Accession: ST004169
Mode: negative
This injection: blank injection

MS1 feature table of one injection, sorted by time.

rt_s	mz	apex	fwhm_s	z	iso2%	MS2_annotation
208	125.003	5.0e5	47	-	-
208	168.004	4.7e5	10	-	-
208	149.987	4.2e5	29	-	-
208	208.015	3.7e5	132	-	-
208	343.032	3.4e5	14	-	-
208	309.027	3.0e5	63	-	-
208	221.020	2.7e5	59	-	-
208	301.010	2.3e5	22	-	-
210	126.969	4.6e5	210	-	-
210	125.004	2.0e5	22	-	-
212	137.011	2.7e5	10	-	-
214	83.024	4.2e5	30	-	-
216	136.019	2.3e5	34	-	-
218	124.993	4.9e5	33	-	-
218	149.987	3.9e5	34	-	-
221	149.988	3.6e5	29	-	-
221	137.011	3.4e5	64	-	-
223	102.008	2.2e5	29	-	-
225	166.053	6.2e6	10	-	-
227	124.993	4.7e5	47	-	-
227	234.004	4.6e5	127	-	-
227	125.004	4.0e5	31	-	-
229	89.023	5.1e6	185	-	-
231	100.002	3.8e6	204	-	-
233	114.935	2.2e5	86	-	-
235	136.008	2.1e5	34	-	-
243	125.002	4.5e5	53	-	-
247	136.008	1.9e5	16	-	-
249	166.053	6.4e6	23	-	-
249	109.003	4.6e6	35	-	-
249	106.040	5.7e5	16	-	-
255	149.987	3.6e5	41	-	-
257	166.053	6.4e6	26	-	-
257	220.010	1.9e5	47	-	-
263	222.041	1.0e6	10	-	-
267	124.993	4.5e5	49	-	-
272	151.997	3.9e5	18	-	-
276	136.998	4.1e6	106	-	-
276	106.040	1.7e6	12	-	-
276	83.024	8.4e5	8	-	-
276	149.999	4.4e5	18	-	-
276	124.994	4.0e5	45	-	-
276	99.018	3.1e5	20	-	-
276	143.008	2.8e5	27	-	-
276	134.034	2.0e5	17	-	-
278	149.987	3.1e5	41	-	-
280	166.053	6.2e6	10	-	-
282	248.972	9.5e5	41	-	-
282	150.000	4.5e5	36	-	-
282	137.011	3.3e5	14	-	-
286	109.003	3.9e6	11	-	-
290	164.006	3.2e5	20	-	-
294	194.019	2.5e5	37	-	-
296	160.510	3.3e5	47	-	-
298	149.987	3.7e5	26	-	-
298	124.993	3.6e5	28	-	-
300	109.003	3.8e6	30	-	-
300	125.003	3.3e5	39	-	-
300	136.019	1.8e5	16	-	-
302	166.053	6.3e6	27	-	-
302	137.011	3.0e5	29	-	-
302	149.988	2.8e5	12	-	-
306	106.040	4.8e5	10	-	-
308	164.009	1.8e7	33	-	-
308	100.003	3.1e6	55	1	-
310	179.020	1.0e7	77	-	-
312	269.248	1.9e5	22	-	-
317	124.993	3.2e5	35	-	-
327	137.011	2.8e5	41	-	-
329	124.993	3.2e5	35	-	-
329	149.987	3.2e5	41	-	-
329	160.510	3.0e5	20	-	-
334	166.053	6.1e6	8	-	-
334	208.015	2.5e5	65	-	-
334	136.008	2.1e5	41	-	-
335	181.027	1.9e5	18	-	-
339	118.003	9.9e6	148	-	-
341	164.009	1.6e7	22	-	-
341	181.014	3.6e6	287	1	-
341	109.003	3.5e6	22	-	-
341	136.019	1.9e5	65	-	-
343	125.003	3.0e5	65	-	-
345	194.019	2.3e5	54	-	-
347	222.041	6.9e5	20	-	-
353	124.993	3.0e5	30	-	-
357	149.987	2.8e5	35	-	-
359	208.015	2.3e5	78	-	-
361	106.040	4.8e5	24	-	-
361	136.008	1.8e5	30	-	-
363	140.070	1.8e5	217	-	-
365	124.993	3.3e5	32	-	-
369	94.979	2.7e6	26	-	-
373	137.011	2.7e5	22	-	-
377	136.998	3.3e6	95	-	-
377	149.987	2.7e5	67	-	-
383	136.008	2.0e5	24	-	-
385	124.993	2.9e5	16	-	-
385	194.018	2.2e5	63	-	-
390	166.053	5.2e6	22	-	-
390	129.018	1.9e5	16	-	-
394	130.086	3.0e6	67	-	-
394	100.003	2.8e6	55	-	-
405	150.000	3.5e5	127	-	-
405	137.011	3.0e5	47	-	-
408	124.993	2.3e5	54	-	-
408	91.030	1.9e5	77	-	-
410	206.046	2.2e5	174	-	-
412	179.020	8.3e6	32	-	-
412	166.053	4.7e6	14	-	-
412	94.979	3.0e6	48	-	-
418	222.041	4.3e5	8	-	-
418	208.016	1.9e5	85	-	-
422	106.040	2.4e5	22	-	-
422	138.029	1.9e5	105	-	-
438	100.003	2.4e6	232	-	-
440	199.025	4.3e5	225	-	-
440	137.011	2.6e5	42	-	-
444	172.956	4.9e5	51	-	-
444	150.001	2.2e5	28	-	-
454	84.008	1.6e6	278	-	-
456	89.023	5.3e6	176	-	-
458	101.059	1.7e6	156	-	-
458	125.003	2.2e5	30	-	-
460	106.040	2.7e5	13	-	-
464	346.043	1.2e6	460	1	-
466	179.020	8.1e6	89	-	-
466	194.019	2.1e5	36	-	-
468	222.041	3.4e5	18	-	-
480	248.972	6.4e5	54	-	-
480	149.987	2.1e5	56	-	-
482	145.998	1.4e6	291	-	-
482	204.988	2.4e5	125	-	-
483	137.011	2.5e5	128	-	-
486	166.053	3.0e6	60	-	-
490	91.030	2.0e5	46	-	-
494	106.040	3.4e5	24	-	-
496	194.019	2.1e5	54	-	-
498	136.998	2.9e6	60	-	-
498	150.000	3.0e5	58	-	-
505	94.979	2.8e6	14	-	-
505	125.003	2.0e5	80	-	-
505	136.019	1.9e5	130	-	-
507	130.086	2.5e6	32	-	-
514	222.041	1.9e5	42	-	-
518	101.059	1.7e6	26	-	-
521	117.018	1.3e6	22	1	-
525	89.023	5.6e6	202	-	-
527	150.000	2.6e5	60	-	-
531	136.998	2.7e6	22	-	-
537	130.086	2.6e6	16	-	-
540	94.979	2.8e6	44	-	-
542	194.019	1.9e5	38	-	-
546	173.080	2.1e5	464	-	-
566	118.003	4.9e6	12	-	-
566	136.998	2.3e6	22	-	-
568	91.030	1.9e5	59	-	-
574	130.086	2.5e6	20	-	-
584	204.999	3.3e6	80	1	-
593	130.086	2.6e6	8	-	-
593	121.028	1.8e6	428	-	-
595	118.003	5.2e6	36	-	-
597	222.041	3.0e5	10	-	-
606	150.001	2.4e5	17	-	-
608	101.059	1.8e6	84	-	-
616	130.086	2.1e6	28	-	-
622	101.059	1.7e6	8	-	-
624	88.987	6.2e5	16	-	-
630	194.019	2.0e5	108	-	-
632	109.003	1.7e6	58	-	-
634	118.003	5.2e6	26	-	-
634	96.959	9.2e5	26	-	-
634	248.972	4.8e5	56	-	-
634	118.941	2.1e5	28	-	-
638	150.000	2.3e5	156	-	-
644	130.086	2.2e6	114	-	-
654	204.999	2.3e6	145	1	-
656	118.003	5.0e6	28	-	-
656	101.059	1.7e6	12	-	-
668	106.040	4.0e5	14	-	-
674	94.979	2.4e6	12	-	-
676	136.998	2.0e6	265	-	-
676	96.968	5.1e5	924	-	-
678	137.011	2.2e5	120	-	-
682	118.003	4.8e6	20	-	-
694	94.979	2.4e6	28	-	-
694	100.003	1.8e6	38	-	-
703	89.023	5.0e6	239	-	-
703	101.059	1.7e6	48	-	-
707	94.979	2.3e6	20	-	-
710	118.003	4.9e6	22	-	-
710	84.008	1.4e6	18	-	-
732	150.000	2.0e5	116	-	-
739	204.023	7.0e5	99	-	-
742	84.008	1.5e6	70	-	-
745	150.001	1.9e5	48	-	-
747	118.003	4.8e6	197	-	-
749	100.003	1.8e6	347	-	-
751	101.059	1.6e6	18	-	-
751	184.936	2.6e5	302	-	-
754	203.020	8.2e6	99	-	-
757	176.009	6.7e6	97	1	-
757	133.003	5.6e5	99	-	-
757	235.939	1.8e5	16	-	-
759	116.927	4.2e5	56	-	-
761	130.086	1.8e6	22	-	-
779	101.059	1.7e6	26	-	-
783	106.040	6.6e5	10	-	-
790	84.008	1.5e6	18	-	-
796	106.040	4.9e5	14	-	-
799	86.023	1.2e6	22	-	-
807	101.059	1.7e6	40	-	-
809	150.000	1.9e5	82	-	-
814	143.106	1.4e6	36	-	-
814	84.008	1.4e6	10	-	-
818	94.979	2.3e6	22	-	-
824	137.011	2.3e5	338	-	-
833	94.979	2.2e6	26	-	-
848	101.059	1.8e6	65	-	-
850	84.008	1.3e6	14	-	-
856	143.106	1.6e6	46	-	-
856	238.890	6.5e5	18	-	-
864	94.979	2.2e6	18	-	-
872	84.008	1.4e6	16	-	-
874	130.086	1.6e6	77	-	-
876	143.106	1.5e6	10	-	-
878	94.979	2.3e6	8	-	-
886	94.979	2.2e6	14	-	-
890	179.020	5.8e6	312	-	-
892	106.040	4.7e5	22	-	-
898	94.979	2.2e6	8	-	-
900	84.008	1.3e6	16	-	-
906	143.106	1.6e6	55	-	-
913	84.008	1.3e6	8	1	-
915	86.023	9.6e5	170	-	-
917	118.003	2.8e6	8	-	-
927	89.023	4.0e6	191	-	-
927	101.059	1.7e6	43	-	-
927	87.044	9.7e5	71	-	-
929	94.979	2.2e6	33	-	-
931	222.041	2.2e5	14	-	-
937	84.008	1.3e6	24	-	-
937	184.966	2.5e5	64	-	-
939	118.003	3.0e6	28	-	-
939	188.938	2.0e5	42	-	-
943	100.984	2.5e6	44	-	-
943	94.979	2.1e6	14	-	-
943	144.974	7.7e5	32	-	-
943	228.931	4.5e5	30	-	-
943	334.895	2.2e5	24	-	-
943	400.866	1.9e5	20	-	-
945	162.959	7.2e5	46	-	-
945	80.010	4.1e5	46	-	-
947	268.923	2.0e5	30	-	-
949	106.040	6.7e5	12	-	-
949	132.055	1.9e5	24	-	-
961	94.979	2.2e6	14	-	-
963	84.008	1.2e6	12	-	-
977	84.008	1.2e6	8	-	-
983	94.979	2.3e6	23	-	-
985	106.040	4.7e5	10	-	-
991	84.008	1.3e6	20	-	-
994	136.998	1.1e6	183	-	-
995	130.086	1.2e6	10	-	-
1004	94.979	2.3e6	31	-	-
1004	87.044	9.3e5	31	-	-
1006	118.003	2.4e6	25	-	-
1006	84.008	1.3e6	23	-	-
1012	222.041	2.7e5	10	-	-
1016	130.086	1.3e6	43	-	-
1018	101.059	1.6e6	85	-	-
1024	84.008	1.1e6	10	-	-
1026	107.035	2.5e5	10	-	-
1026	132.055	2.2e5	16	-	-
1028	84.008	1.3e6	21	-	-
1028	106.040	9.5e5	10	-	-
1030	118.003	2.2e6	16	-	-
1032	94.979	2.3e6	14	-	-
1039	87.044	8.9e5	50	-	-
1051	94.979	2.3e6	77	-	-
1059	143.106	1.6e6	168	-	-
1070	118.003	1.6e6	27	-	-
1074	100.984	7.5e5	15	-	-
1082	87.044	8.5e5	59	-	-
1095	107.035	1.9e5	12	-	-
1099	101.059	1.5e6	69	-	-
1111	106.040	5.1e5	21	-	-
1114	89.023	3.3e6	110	-	-
1135	94.992	8.6e5	162	-	-
1137	87.044	7.9e5	23	-	-
1141	118.003	1.4e6	130	-	-
1145	143.106	1.6e6	53	-	-
1147	94.979	2.1e6	42	-	-
1152	101.059	1.5e6	19	-	-
1154	94.992	8.6e5	29	-	-
1154	106.040	6.8e5	15	-	-
1158	84.008	1.1e6	12	-	-
1168	94.979	2.0e6	13	-	-
1170	121.028	1.1e6	95	-	-
1173	143.106	1.6e6	49	-	-
1173	101.059	1.5e6	95	-	-
1175	84.008	1.0e6	42	-	-
1185	87.044	7.6e5	19	-	-
1204	130.086	9.9e5	15	-	-
1206	94.979	2.1e6	152	-	-
1211	84.008	1.0e6	34	-	-
1213	87.044	7.7e5	32	-	-
1238	130.086	1.1e6	19	-	-
1244	94.992	1.0e6	78	-	-
1248	87.044	8.4e5	31	-	-
1250	130.086	9.8e5	38	-	-
1259	94.992	1.1e6	17	-	-
1259	84.008	9.7e5	29	-	-
1272	101.059	1.4e6	78	-	-
1274	94.992	9.9e5	21	-	-
1288	130.086	9.6e5	21	-	-
1301	84.008	8.8e5	13	-	-
1305	121.028	1.0e6	47	-	-
1327	87.044	6.9e5	15	-	-
1329	130.086	9.5e5	51	-	-
1335	172.969	3.2e5	322	-	-
1337	120.971	3.9e5	359	-	-
1339	84.008	8.4e5	36	-	-
1344	87.044	6.8e5	17	-	-
1344	90.970	3.3e5	684	-	-
1346	94.992	1.1e6	89	-	-
1346	83.024	6.0e5	41	-	-
1346	136.050	2.5e5	43	-	-
1348	106.040	1.1e6	52	1	-
1348	107.024	1.9e5	41	-	-
1352	250.947	2.5e5	291	-	-
1352	328.924	2.0e5	248	-	-
1356	130.086	9.8e5	13	-	-
1367	109.039	8.3e5	117	-	-
1370	122.034	3.2e5	19	-	-
1370	148.050	2.4e5	52	-	-
1370	134.034	2.2e5	19	-	-
1370	132.055	1.9e5	99	-	-
1374	179.020	5.6e6	6	-	-
1376	325.183	7.9e5	14	1	-
1376	265.147	3.7e5	14	-	-
1376	361.094	3.5e5	14	-	-
1376	352.094	2.1e5	15	-	-
1378	208.025	1.9e8	11	1	-	C9H6NO5-
1378	218.009	3.1e6	14	-	-
1378	320.042	2.5e6	12	1	-
1378	232.036	1.8e6	10	1	-
1378	165.019	1.7e6	15	-	-
1378	166.014	1.2e6	12	-	-
1378	390.048	6.3e5	10	-	-
1378	249.052	5.2e5	12	-	-
1378	156.006	4.8e5	12	-	-
1378	264.034	4.1e5	8	-	-
1378	222.041	4.1e5	10	-	-
1378	149.986	3.9e5	19	-	-
1378	283.048	3.8e5	10	-	-
1378	338.053	3.7e5	12	-	-
1378	230.031	3.7e5	10	-	-
1378	305.032	3.4e5	15	-	-
1378	174.980	3.1e5	10	-	-
1378	330.027	3.0e5	14	-	-
1378	149.998	2.9e5	17	-	-
1378	142.014	2.9e5	13	-	-
1378	235.120	2.4e5	8	-	-
1378	159.001	2.3e5	8	-	-
1378	170.017	2.3e5	10	-	-
1378	126.007	2.3e5	8	-	-
1378	242.031	2.0e5	33	-	-
1379	180.030	5.2e7	10	1	-
1379	251.031	1.8e7	10	1	-
1379	207.041	6.3e6	11	1	-
1379	185.993	3.4e6	10	1	-
1379	351.037	1.8e6	10	1	-
1379	208.035	1.1e6	11	-	-
1379	311.168	8.7e5	14	1	-
1379	252.028	5.5e5	10	-	-
1379	377.016	4.4e5	10	-	-
1379	208.012	4.0e5	12	-	-
1379	146.023	3.4e5	12	-	-
1379	183.030	2.6e5	23	-	-
1379	118.007	2.5e5	21	-	-
1379	262.047	2.4e5	8	-	-
1379	277.183	1.9e5	12	-	-
1379	243.024	1.9e5	10	-	-
1381	118.003	4.1e7	12	1	-
1381	196.025	8.4e5	15	-	-
1381	247.036	6.2e5	15	-	-
1381	149.999	5.8e5	11	-	-
1381	149.987	5.8e5	78	-	-
1381	299.042	5.2e5	11	-	-
1381	108.019	4.9e5	10	-	-
1381	119.000	3.5e5	12	-	-
1381	160.998	3.2e5	12	-	-
1381	238.036	2.7e5	31	-	-
1381	232.025	2.4e5	17	-	-
1383	349.021	7.1e7	10	1	1
1383	174.006	6.5e7	8	2	-
1383	179.020	4.4e7	13	1	2
1383	348.037	2.6e7	10	1	1
1383	160.009	1.7e7	10	2	-
1383	161.993	4.3e6	10	1	-
